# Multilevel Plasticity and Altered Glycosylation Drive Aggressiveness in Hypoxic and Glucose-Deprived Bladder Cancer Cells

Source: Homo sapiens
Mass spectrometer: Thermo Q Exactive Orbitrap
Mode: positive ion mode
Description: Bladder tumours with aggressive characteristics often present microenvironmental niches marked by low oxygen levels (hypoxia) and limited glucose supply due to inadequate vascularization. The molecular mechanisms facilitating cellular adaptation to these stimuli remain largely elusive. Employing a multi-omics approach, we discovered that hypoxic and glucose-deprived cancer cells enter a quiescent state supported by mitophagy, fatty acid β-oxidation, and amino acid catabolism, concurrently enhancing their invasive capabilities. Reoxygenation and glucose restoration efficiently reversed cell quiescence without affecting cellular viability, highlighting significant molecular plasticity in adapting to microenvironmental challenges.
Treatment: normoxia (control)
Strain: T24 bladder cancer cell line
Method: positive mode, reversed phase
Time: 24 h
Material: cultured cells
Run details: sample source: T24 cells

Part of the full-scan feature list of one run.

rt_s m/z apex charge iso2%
13 102.0135 4.2e6 - -
37 82.5377 5.4e6 - -
39 110.0091 8.9e6 1 15
39 128.0194 6.7e6 1 15
39 151.0352 5.3e6 1 16
39 123.0406 4.6e6 1 16
39 148.9770 2.8e6 - -
39 73.5325 2.3e6 - -
39 82.0145 2.0e6 - -
39 100.0248 1.9e6 - -
39 94.0456 1.8e6 - -
39 83.5365 1.2e6 - -
39 151.9497 1.1e6 1 75
39 111.0099 1.1e6 - -
39 244.9466 1.1e6 - -
39 83.0382 1.0e6 - -
39 129.0202 8.1e5 - -
39 255.9386 7.1e5 1 -
39 190.9793 6.5e5 - -
39 72.0815 6.2e5 - -
39 241.9995 6.1e5 1 -
39 124.0413 6.0e5 - -
39 152.0360 5.7e5 - -
39 83.0394 5.2e5 - -
39 84.0120 4.4e5 - -
39 223.9889 4.4e5 - -
39 142.0349 4.3e5 - -
39 105.9634 4.0e5 - -
39 102.0224 3.8e5 - -
39 124.0246 3.7e5 - -
39 192.9763 3.6e5 - -
40 82.5378 8.0e6 - -
40 149.9528 1.9e6 - -
40 89.1079 7.4e5 - -
40 112.1124 4.7e5 - -
40 158.1652 4.5e5 - -
40 121.9581 3.6e5 - -
41 188.1757 5.9e6 1 -
41 146.1652 4.6e6 1 -
41 129.1387 8.7e5 1 -
41 116.0709 3.9e5 - -
43 175.1189 5.2e6 1 -
43 147.1128 2.9e6 - -
43 130.0864 2.5e6 - -
43 156.0768 1.0e6 - -
44 226.9514 4.5e6 - -
44 90.9772 2.1e6 - -
44 301.1407 1.6e6 1 -
44 155.0678 1.4e6 - -
44 217.0471 1.3e6 1 -
44 241.0681 5.8e5 - -
44 136.0733 3.7e5 - -
45 317.1147 1.3e6 1 6
47 296.0657 1.4e6 - -
47 196.8778 1.2e6 - -
47 265.1115 8.4e5 1 -
47 280.0918 5.3e5 - -
47 212.8516 3.5e5 - -
48 104.1074 1.3e8 1 -
48 137.0708 3.1e7 1 -
48 105.1106 8.1e6 1 -
48 203.0525 5.9e6 1 -
48 112.8960 4.5e6 - -
48 206.0552 3.7e6 - -
48 90.0555 3.5e6 - -
48 222.0291 3.2e6 - -
48 243.1832 2.2e6 - -
48 219.0264 1.8e6 - -
48 180.9038 1.7e6 - -
48 96.9223 1.4e6 - -
48 133.0608 8.4e5 - -
48 164.9300 8.3e5 - -
48 80.9485 8.0e5 - -
48 155.0426 7.3e5 - -
48 106.0502 5.4e5 - -
48 192.9986 4.4e5 - -
48 169.9858 4.3e5 - -
48 98.9192 4.3e5 - -
49 184.0733 2.0e7 1 -
49 162.1124 1.8e7 - -
49 148.0603 1.2e7 - -
49 130.0500 4.6e6 - -
49 170.0423 1.4e6 - -
49 142.9480 1.2e6 - -
49 192.0242 1.0e6 - -
49 221.1858 9.9e5 - -
49 207.9982 9.0e5 - -
49 126.0221 8.3e5 - -
49 114.0665 8.2e5 - -
49 158.9220 6.2e5 - -
49 258.1099 5.4e5 - -
49 174.8959 5.3e5 - -
49 185.9597 3.8e5 - -
49 129.0660 3.4e5 - -
50 116.0708 1.1e8 1 -
50 132.0768 9.1e7 1 1
50 136.0215 1.7e7 - -
50 80.0501 6.2e6 1 -
50 84.0814 4.3e6 - -
50 70.0659 2.1e6 - -
